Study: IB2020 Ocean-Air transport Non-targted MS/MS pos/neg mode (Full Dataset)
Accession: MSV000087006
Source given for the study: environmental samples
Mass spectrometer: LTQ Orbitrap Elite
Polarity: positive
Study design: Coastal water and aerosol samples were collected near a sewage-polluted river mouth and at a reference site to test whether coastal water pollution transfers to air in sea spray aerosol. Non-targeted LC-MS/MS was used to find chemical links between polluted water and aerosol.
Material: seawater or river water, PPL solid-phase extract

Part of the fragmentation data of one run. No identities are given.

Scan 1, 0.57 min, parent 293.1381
{(164.9199 1.000)|(293.1360 0.393)|(224.8750 0.213)|(166.9151 0.139)|(90.9761 0.129)}

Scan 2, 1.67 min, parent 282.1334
{(282.1340 1.000)|(236.1274 0.233)|(224.0911 0.096)|(151.0748 0.039)|(240.1222 0.035)|(191.1062 0.035)|(178.0857 0.035)|(194.1170 0.030)|(149.0955 0.029)|(264.1215 0.025)}

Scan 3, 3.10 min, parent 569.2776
{(569.2763 1.000)|(393.2079 0.180)|(394.2111 0.021)}

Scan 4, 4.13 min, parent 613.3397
{(613.3384 1.000)}

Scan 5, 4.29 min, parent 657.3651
{(657.3638 1.000)}

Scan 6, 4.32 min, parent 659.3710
{(658.3672 1.000)|(659.3697 0.912)}

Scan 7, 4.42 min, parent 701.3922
{(701.3903 1.000)}

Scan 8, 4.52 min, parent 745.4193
{(745.4160 1.000)}

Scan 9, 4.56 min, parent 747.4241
{(747.4223 1.000)|(436.7551 0.011)|(452.4258 0.010)|(457.3900 0.008)|(69.9769 0.008)|(63.0426 0.007)|(320.2975 0.007)|(351.7757 0.007)}

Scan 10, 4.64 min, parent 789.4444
{(789.4415 1.000)|(789.5657 0.041)|(789.6232 0.034)}

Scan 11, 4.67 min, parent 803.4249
{(803.4215 1.000)|(363.1603 0.017)|(407.1875 0.011)|(319.1345 0.010)|(451.2149 0.008)|(275.1104 0.006)|(495.2392 0.005)}

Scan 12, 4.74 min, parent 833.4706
{(833.4664 1.000)|(833.5992 0.044)|(833.6632 0.035)}

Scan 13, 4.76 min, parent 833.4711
{(833.4677 1.000)|(833.6007 0.040)|(833.6645 0.034)}

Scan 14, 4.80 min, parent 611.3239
{(611.3220 1.000)|(507.2704 0.005)}

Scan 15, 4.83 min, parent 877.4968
{(877.4928 1.000)|(877.7054 0.032)|(877.6429 0.029)}

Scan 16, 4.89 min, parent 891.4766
{(891.4718 1.000)|(363.1627 0.019)|(525.2856 0.019)|(407.1876 0.018)|(481.2580 0.018)|(495.2407 0.016)|(451.2113 0.014)|(382.0569 0.011)|(508.2833 0.010)|(123.1379 0.010)}

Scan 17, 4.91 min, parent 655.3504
{(655.3483 1.000)}

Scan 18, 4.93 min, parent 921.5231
{(921.5193 1.000)|(921.7471 0.036)|(921.6756 0.033)}

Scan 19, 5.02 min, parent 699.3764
{(699.3738 1.000)}

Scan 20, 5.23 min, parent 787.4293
{(787.4259 1.000)}

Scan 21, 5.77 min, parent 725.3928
{(725.3898 1.000)|(725.4995 0.032)|(725.5480 0.028)}

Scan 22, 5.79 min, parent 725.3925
{(725.3895 1.000)|(725.4983 0.036)|(725.5486 0.031)}

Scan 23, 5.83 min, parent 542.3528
{(215.1271 1.000)|(303.1779 0.257)|(259.1517 0.147)|(223.9906 0.065)|(347.2052 0.057)|(432.1629 0.053)|(228.8630 0.052)|(113.8678 0.051)|(119.0274 0.051)|(536.6921 0.050)}

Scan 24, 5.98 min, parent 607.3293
{(607.3275 1.000)}

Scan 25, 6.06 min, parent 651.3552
{(651.3534 1.000)}

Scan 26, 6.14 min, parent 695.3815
{(695.3797 1.000)}

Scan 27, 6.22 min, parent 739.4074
{(739.4048 1.000)}

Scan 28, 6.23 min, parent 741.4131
{(741.4115 1.000)|(740.4084 0.579)}

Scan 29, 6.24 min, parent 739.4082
{(739.4057 1.000)}

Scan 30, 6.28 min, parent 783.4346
{(783.4304 1.000)|(783.5530 0.038)|(783.6104 0.034)}

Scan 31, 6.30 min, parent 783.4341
{(783.4311 1.000)|(783.6104 0.031)}

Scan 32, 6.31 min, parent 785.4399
{(437.2315 1.000)|(349.1818 0.984)|(393.2079 0.930)|(481.2567 0.842)|(156.1024 0.506)|(138.8361 0.458)|(416.9601 0.448)|(368.9570 0.445)|(519.2796 0.438)|(450.6947 0.436)}

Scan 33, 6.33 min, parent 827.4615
{(827.4564 1.000)|(827.6508 0.040)|(827.5894 0.038)}

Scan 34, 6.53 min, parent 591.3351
{(591.3328 1.000)}

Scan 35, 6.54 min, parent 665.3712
{(665.3690 1.000)|(665.5093 0.034)|(665.4644 0.031)}

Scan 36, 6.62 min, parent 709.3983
{(709.3948 1.000)}

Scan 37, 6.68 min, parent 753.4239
{(753.4208 1.000)}

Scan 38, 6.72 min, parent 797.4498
{(797.4456 1.000)|(797.5728 0.039)|(797.6282 0.036)}

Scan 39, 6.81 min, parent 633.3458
{(633.3427 1.000)|(419.2241 0.005)}

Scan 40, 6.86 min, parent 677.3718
{(677.3689 1.000)}

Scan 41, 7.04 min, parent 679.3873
{(679.3840 1.000)}

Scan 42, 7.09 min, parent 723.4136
{(723.4107 1.000)}

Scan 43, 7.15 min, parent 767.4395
{(767.4368 1.000)|(767.6108 0.031)}

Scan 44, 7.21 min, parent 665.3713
{(665.3694 1.000)}

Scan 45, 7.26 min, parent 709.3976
{(709.3950 1.000)}

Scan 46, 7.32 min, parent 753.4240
{(753.4210 1.000)}

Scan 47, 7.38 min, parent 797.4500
{(797.4468 1.000)}

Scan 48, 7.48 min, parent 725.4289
{(725.4261 1.000)}

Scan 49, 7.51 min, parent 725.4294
{(725.4264 1.000)|(507.2766 0.006)}

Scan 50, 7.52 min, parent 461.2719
{(461.2695 1.000)|(460.2556 0.230)}

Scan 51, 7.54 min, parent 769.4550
{(769.4519 1.000)|(769.6254 0.035)|(769.5728 0.034)}

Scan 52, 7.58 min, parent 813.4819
{(813.4775 1.000)|(551.3540 0.005)}

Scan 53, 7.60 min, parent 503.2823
{(503.2745 1.000)}

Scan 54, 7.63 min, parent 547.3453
{(547.3047 1.000)}

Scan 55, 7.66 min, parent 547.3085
{(331.1702 1.000)}

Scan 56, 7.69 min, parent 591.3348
{(591.3319 1.000)}

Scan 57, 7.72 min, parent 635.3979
{(635.3577 1.000)}

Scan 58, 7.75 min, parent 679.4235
{(679.3840 1.000)}

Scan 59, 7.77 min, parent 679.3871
{(679.3847 1.000)|(463.2504 0.005)}

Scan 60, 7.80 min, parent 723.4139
{(723.4108 1.000)|(507.2759 0.006)}
